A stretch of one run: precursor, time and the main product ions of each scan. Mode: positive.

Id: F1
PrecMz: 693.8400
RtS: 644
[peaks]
679.4633;77,
651.4312;65,
621.4213;86,
563.3790;78,
505.3349;66,
482.3166;72,
477.3066;70,
467.3132;63,
453.2960;71,
447.2965;100,
419.2636;80,
389.2548;69,
175.1370;71,
117.0963;93

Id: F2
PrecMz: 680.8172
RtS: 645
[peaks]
678.9534;27,
678.7047;43,
678.4592;55,
678.2142;43,
678.1298;28,
677.9614;88,
677.7991;47,
677.7100;100,
677.4606;89,
665.4505;26,
621.4191;26,
505.3384;24,
447.2972;28,
117.0960;28

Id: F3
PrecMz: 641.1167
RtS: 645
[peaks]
621.4203;78,
563.3774;69,
505.3374;89,
496.3333;32,
467.3112;34,
447.2956;100,
438.2905;40,
409.2720;41,
389.2539;63,
380.2483;34,
233.1799;32,
175.1368;45,
157.1268;33,
117.0962;72

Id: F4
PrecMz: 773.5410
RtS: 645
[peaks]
770.1848;61,
769.8514;48,
769.5013;49,
737.5047;48,
679.4649;42,
563.3796;44,
505.3402;58,
447.2964;67,
233.1793;62,
175.1375;82,
157.1276;50,
117.0967;100,
115.0807;53,
99.0863;46

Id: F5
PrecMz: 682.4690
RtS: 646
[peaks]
682.4697;100,
679.4601;6,
621.4209;6,
505.3388;6,
491.3238;5,
460.3055;5,
447.2957;7,
438.2927;6,
433.2818;5,
431.2829;5,
409.2729;6,
389.2529;5,
175.1376;5,
117.0963;8

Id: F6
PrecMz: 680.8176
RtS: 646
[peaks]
678.4570;43,
678.2150;38,
677.9635;62,
677.7126;100,
677.4603;72,
665.4489;28,
621.4232;34,
505.3389;35,
491.3203;28,
447.2942;37,
433.2803;35,
431.2832;28,
389.2552;30,
117.0966;48

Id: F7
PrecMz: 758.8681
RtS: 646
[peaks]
755.8425;55,
755.5104;54,
737.5061;41,
725.4685;36,
679.4601;39,
563.3777;40,
505.3378;49,
461.2932;37,
447.2962;46,
233.1799;38,
175.1377;70,
157.1288;36,
117.0969;100,
99.0857;47

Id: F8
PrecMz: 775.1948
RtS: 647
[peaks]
775.1960;100,
737.5024;6,
679.4617;5,
563.3795;6,
512.3290;5,
505.3369;6,
483.3071;5,
447.2986;6,
425.2636;5,
233.1778;4,
175.1374;7,
157.1267;6,
117.0964;9,
115.0801;5

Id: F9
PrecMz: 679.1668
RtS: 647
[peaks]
677.4611;100,
665.4453;39,
621.4230;52,
563.3788;44,
505.3383;47,
491.3229;41,
489.3265;41,
460.3053;45,
447.2971;55,
438.2925;41,
409.2713;47,
402.2633;39,
389.2537;42,
117.0965;47

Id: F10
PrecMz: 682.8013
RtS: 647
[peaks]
682.8005;100,
679.4601;9,
665.4453;6,
621.4164;7,
563.3758;7,
505.3358;8,
460.3016;8,
447.2941;9,
438.2900;7,
433.2796;8,
431.2795;8,
402.2601;7,
389.2526;7,
117.0955;7

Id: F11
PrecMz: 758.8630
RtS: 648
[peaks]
755.8434;47,
755.5086;59,
737.5038;61,
679.4617;54,
621.4203;48,
563.3740;49,
447.2928;62,
233.1781;58,
175.1374;67,
157.1267;57,
117.0957;100,
115.0802;66,
99.0852;48,
87.0495;47

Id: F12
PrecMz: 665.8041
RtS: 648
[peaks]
663.7859;37,
663.4537;75,
663.1197;96,
662.7834;100,
621.4182;44,
563.3791;45,
505.3344;39,
496.3306;33,
467.3107;33,
447.2932;55,
409.2708;33,
389.2544;39,
380.2480;33,
117.0954;33

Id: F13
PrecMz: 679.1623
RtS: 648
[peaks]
677.4581;100,
665.4454;64,
621.4182;65,
607.4033;55,
563.3774;54,
549.3616;53,
505.3358;62,
447.2961;78,
433.2791;63,
431.2801;58,
409.2677;55,
402.2625;52,
389.2529;61,
117.0964;60

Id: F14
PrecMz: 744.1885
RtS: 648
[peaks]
741.5005;55,
741.1668;92,
740.8297;70,
740.4951;71,
737.5037;54,
679.4602;51,
621.4195;53,
505.3361;57,
468.3013;54,
447.2953;62,
410.2609;55,
175.1365;77,
117.0954;100,
115.0801;53

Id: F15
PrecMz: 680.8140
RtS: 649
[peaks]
677.9595;79,
677.7081;89,
665.4470;90,
621.4172;79,
607.4014;71,
563.3758;75,
505.3357;98,
491.3206;80,
447.2943;100,
438.2893;70,
433.2796;81,
389.2523;74,
175.1366;68,
117.0955;79

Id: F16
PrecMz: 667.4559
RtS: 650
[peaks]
667.4559;100,
621.4178;10,
563.3769;9,
525.3536;5,
505.3353;11,
496.3322;7,
467.3100;8,
447.2936;10,
438.2901;9,
409.2709;7,
389.2529;10,
380.2477;6,
175.1369;6,
117.0958;6

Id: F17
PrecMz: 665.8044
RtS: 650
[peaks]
663.1157;44,
662.7842;54,
621.4190;88,
563.3778;73,
505.3363;82,
496.3319;51,
467.3106;67,
447.2944;100,
438.2902;62,
409.2691;68,
389.2537;69,
380.2492;51,
175.1370;48,
117.0956;61

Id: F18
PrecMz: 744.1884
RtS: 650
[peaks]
741.1692;54,
740.8302;57,
739.4822;56,
737.5015;59,
679.4587;59,
526.3439;59,
468.3003;54,
447.2950;65,
439.2809;65,
410.2581;56,
389.2506;57,
233.1786;60,
175.1364;82,
117.0957;100

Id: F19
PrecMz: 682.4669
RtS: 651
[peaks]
682.4665;100,
679.4606;5,
665.4435;5,
621.4185;5,
505.3353;5,
467.3132;4,
460.3017;4,
447.2940;6,
438.2905;5,
433.2796;4,
431.2830;4,
409.2700;4,
389.2513;4,
117.0960;6

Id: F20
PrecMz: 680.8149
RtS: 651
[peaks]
677.7081;89,
665.4453;75,
621.4186;89,
607.4032;73,
563.3777;79,
549.3615;74,
505.3364;100,
491.3202;78,
447.2949;91,
433.2776;76,
431.2829;75,
389.2530;78,
175.1367;72,
117.0960;100

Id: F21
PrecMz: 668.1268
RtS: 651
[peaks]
668.1259;100,
666.4529;9,
621.4177;13,
563.3784;11,
525.3536;6,
505.3358;12,
496.3318;9,
467.3106;10,
447.2954;14,
438.2908;13,
409.2693;12,
389.2523;11,
380.2494;9,
117.0963;8

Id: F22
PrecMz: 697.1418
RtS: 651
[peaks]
697.1429;100,
693.7109;4,
679.4633;4,
621.4208;5,
563.3809;4,
511.3353;4,
505.3351;4,
453.2971;4,
447.2948;5,
438.2926;4,
424.2764;4,
361.2223;4,
175.1368;5,
117.0960;5

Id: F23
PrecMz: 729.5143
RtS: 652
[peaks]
726.4926;68,
726.1587;57,
679.4590;69,
621.4160;60,
505.3361;69,
504.3310;62,
447.2928;64,
446.2890;52,
438.2917;54,
389.2529;67,
233.1788;52,
175.1373;67,
157.1277;64,
117.0954;100

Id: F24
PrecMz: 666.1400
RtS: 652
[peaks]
621.4193;100,
563.3770;85,
525.3553;37,
505.3364;97,
496.3317;53,
467.3119;61,
447.2953;90,
438.7933;38,
438.2905;65,
409.2694;65,
389.2528;78,
380.2495;46,
175.1376;42,
117.0956;51

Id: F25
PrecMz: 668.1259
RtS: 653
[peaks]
668.1257;100,
666.4517;7,
621.4192;13,
563.3769;11,
525.3519;7,
505.3350;11,
496.3323;9,
467.3113;11,
447.2945;15,
438.2901;14,
409.2690;11,
389.2526;11,
380.2483;9,
117.0960;7

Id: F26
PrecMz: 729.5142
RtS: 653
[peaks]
695.4556;49,
679.4604;55,
621.4193;65,
563.3742;61,
505.3344;75,
504.3297;50,
475.3090;50,
447.2937;76,
446.2872;56,
438.2910;56,
389.2540;60,
175.1367;88,
157.1265;50,
117.0962;100

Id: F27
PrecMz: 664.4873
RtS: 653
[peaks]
621.4193;82,
563.3792;75,
525.3534;41,
505.3349;82,
496.3312;49,
467.3115;70,
447.2942;100,
438.2911;77,
409.2692;72,
389.2525;67,
380.2483;55,
351.2274;32,
175.1366;42,
117.0957;52

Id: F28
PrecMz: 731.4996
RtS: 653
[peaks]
731.4995;100,
679.4607;5,
621.4193;6,
563.3759;5,
505.3346;6,
504.3288;7,
475.3075;6,
447.2937;7,
446.2862;7,
417.2661;6,
409.2688;6,
389.2529;5,
175.1366;5,
117.0952;8

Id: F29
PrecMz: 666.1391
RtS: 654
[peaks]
621.4183;85,
563.3771;82,
525.3519;35,
505.3340;90,
496.3317;50,
467.3106;59,
447.2944;100,
438.7923;32,
438.2902;65,
409.2687;57,
389.2528;67,
380.2474;47,
175.1369;39,
117.0954;50

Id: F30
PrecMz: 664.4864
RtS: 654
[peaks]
621.4188;86,
563.3773;75,
525.3529;45,
505.3355;82,
496.3324;54,
467.8130;32,
467.3099;69,
447.2943;100,
438.2893;72,
409.2689;69,
389.2525;73,
380.2482;56,
175.1370;39,
117.0956;47

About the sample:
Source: Mus musculus
MS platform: impact
Sample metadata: extract: 50% methanol; material: feces; treatment: Trypanosoma cruzi infection (CL+Luc); method: LC-MS C18 positive ESI, maXis Impact; infection phase: post; health: Chagas disease (infected); latitude and longitude as deposited: 32.84 N, 117.26 W; time: day 14 post-infection
Tags: Chagas, fecal, Trypanosoma cruzi
